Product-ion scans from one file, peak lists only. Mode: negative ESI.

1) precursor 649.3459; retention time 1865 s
71.0139[29] 83.0138[2] 85.0296[3] 87.0089[6] 89.0244[38] 101.0244[20] 113.0244[17] 119.0351[17] 131.0352[2] 143.0354[4] 161.0459[5] 179.0558[11] 279.2327[100] 280.2361[9] 293.2486[5] 323.0974[4] 341.1079[16]

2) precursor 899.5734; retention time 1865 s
101.0244[20] 113.0243[18] 119.0351[13] 143.0352[6] 161.0459[6] 179.0557[12] 277.2177[6] 279.2326[100] 280.2361[9] 293.2485[7] 295.2277[18] 323.0977[7] 341.1078[30]

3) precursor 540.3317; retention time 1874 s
78.9591[8] 152.9961[2] 168.0434[2] 224.0701[10] 242.0802[2] 255.2328[100] 256.2360[10] 480.3104[20] 481.3141[3]

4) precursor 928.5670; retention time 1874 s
96.9699[3] 152.9959[100] 171.0066[3] 325.1852[4] 433.2357[18] 434.2404[2]

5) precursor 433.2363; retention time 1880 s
78.9591[34] 96.9695[3] 152.9960[100] 153.9989[2] 171.0067[3] 279.2327[2] 433.2350[2]

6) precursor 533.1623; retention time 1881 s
78.9591[13] 162.8895[3] 164.9054[4] 178.8843[100] 179.8842[6] 179.8919[5] 180.9003[12] 196.8953[66] 197.8953[5]

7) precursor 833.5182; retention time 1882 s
96.9699[14] 152.9959[30] 223.0014[15] 241.0121[68] 255.2328[92] 256.2359[8] 259.0225[8] 279.2327[100] 280.2362[9] 297.0386[7] 391.2264[19] 553.2780[18] 833.5234[66]

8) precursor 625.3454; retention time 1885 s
71.0139[23] 73.0296[6] 83.0138[8] 87.0088[43] 89.0243[24] 101.0244[24] 113.0244[25] 119.0351[10] 143.0353[7] 161.0458[11] 179.0558[14] 255.2327[100] 256.2360[9] 269.2483[61] 270.2516[7] 297.2437[9] 323.0975[11] 341.1078[35]

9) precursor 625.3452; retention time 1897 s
71.0139[31] 83.0138[3] 85.0295[4] 87.0088[7] 89.0243[39] 101.0244[21] 113.0243[19] 119.0351[17] 131.0351[3] 143.0352[6] 161.0458[6] 179.0557[14] 255.2327[100] 256.2360[8] 269.2482[11] 297.2437[3] 323.0977[7] 341.1078[23]

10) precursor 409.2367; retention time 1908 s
78.9592[37] 96.9696[3] 152.9960[100] 171.0066[3] 255.2329[3] 409.2345[3]

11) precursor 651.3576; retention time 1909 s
71.0139[29] 78.9591[7] 83.0138[3] 85.0296[4] 87.0088[8] 89.0244[35] 101.0244[22] 113.0244[20] 119.0351[14] 131.0355[2] 143.0354[5] 161.0460[5] 179.0558[14] 281.2490[100] 282.2521[11] 295.2646[13] 323.0978[6] 341.1080[22]

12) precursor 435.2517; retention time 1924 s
78.9591[37] 96.9695[4] 152.9960[100] 153.9990[3] 171.0067[3] 281.2490[2]

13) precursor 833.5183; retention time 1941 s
96.9695[15] 152.9960[35] 223.0014[15] 241.0121[63] 255.2328[100] 256.2360[7] 279.2327[95] 280.2363[8] 391.2265[18] 553.2780[16] 833.5238[63]

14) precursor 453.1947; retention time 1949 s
100.9335[100] 101.9339[7] 115.9207[3] 116.9286[5] 154.9440[3] 172.9545[4]

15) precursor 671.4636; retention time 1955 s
78.9591[38] 96.9695[5] 152.9959[52] 255.2327[100] 256.2359[9] 279.2326[36] 280.2360[4] 391.2264[8] 409.2343[6]

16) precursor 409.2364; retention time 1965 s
78.9591[40] 96.9694[3] 152.9959[100] 153.9988[2] 171.0065[3] 255.2325[3] 409.2375[3]

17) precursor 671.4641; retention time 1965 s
78.9591[40] 96.9699[6] 152.9959[56] 255.2327[100] 256.2359[9] 279.2325[36] 280.2361[4] 391.2262[9] 409.2377[6]

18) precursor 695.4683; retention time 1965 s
78.9591[31] 96.9695[5] 152.9959[41] 279.2325[100] 280.2360[10] 415.2261[7] 433.2358[4]

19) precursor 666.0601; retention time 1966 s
179.0096[1] 184.0405[8] 193.0657[1] 221.0605[2] 248.0484[1] 249.0550[1] 359.0010[3] 515.0458[1] 620.0657[6] 621.0676[2] 636.0627[3] 637.0652[1] 666.0611[100]

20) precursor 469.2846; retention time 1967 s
56.9351[2] 79.9574[2] 96.9600[32] 121.1544[2] 122.9757[2] 136.9485[2] 152.0005[2] 157.9770[2] 168.8791[2] 336.4177[2] 352.2522[2] 469.2823[100]

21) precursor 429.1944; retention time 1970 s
100.9335[100] 101.9338[7] 115.9207[6] 116.9286[6] 154.9440[3] 172.9544[5]

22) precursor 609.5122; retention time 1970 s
78.9591[3] 279.2327[100] 280.2362[10]

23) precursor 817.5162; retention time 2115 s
177.1384[52] 179.2122[43] 213.0265[57] 239.9124[45] 313.0430[46] 344.9108[44] 432.4072[57] 516.7945[43] 749.3989[45] 817.5123[100]

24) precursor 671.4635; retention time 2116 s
78.9591[35] 96.9695[5] 152.9959[51] 255.2327[100] 256.2359[9] 279.2325[34] 280.2361[4] 391.2263[7] 409.2345[4]

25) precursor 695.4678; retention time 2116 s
78.9591[32] 96.9695[4] 152.9960[43] 279.2327[100] 280.2361[11] 415.2263[7] 433.2361[4]

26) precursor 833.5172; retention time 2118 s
96.9699[15] 152.9959[33] 223.0014[14] 241.0121[66] 255.2327[100] 256.2358[8] 279.2326[96] 280.2360[10] 297.0386[8] 391.2264[18] 553.2779[18] 833.5234[71]

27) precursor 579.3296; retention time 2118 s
199.1670[94] 225.1856[91] 253.1747[97] 447.0466[100]

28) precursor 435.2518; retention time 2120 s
78.9591[40] 96.9695[4] 152.9959[100] 153.9989[4] 171.0066[3]

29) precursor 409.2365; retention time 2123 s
78.9591[41] 96.9695[4] 152.9959[100] 153.9997[2] 171.0066[3] 255.2326[3] 409.2377[3]

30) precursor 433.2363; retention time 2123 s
61.9885[2] 78.9591[40] 96.9695[4] 152.9959[100] 153.9989[2] 171.0066[3] 279.2325[2]
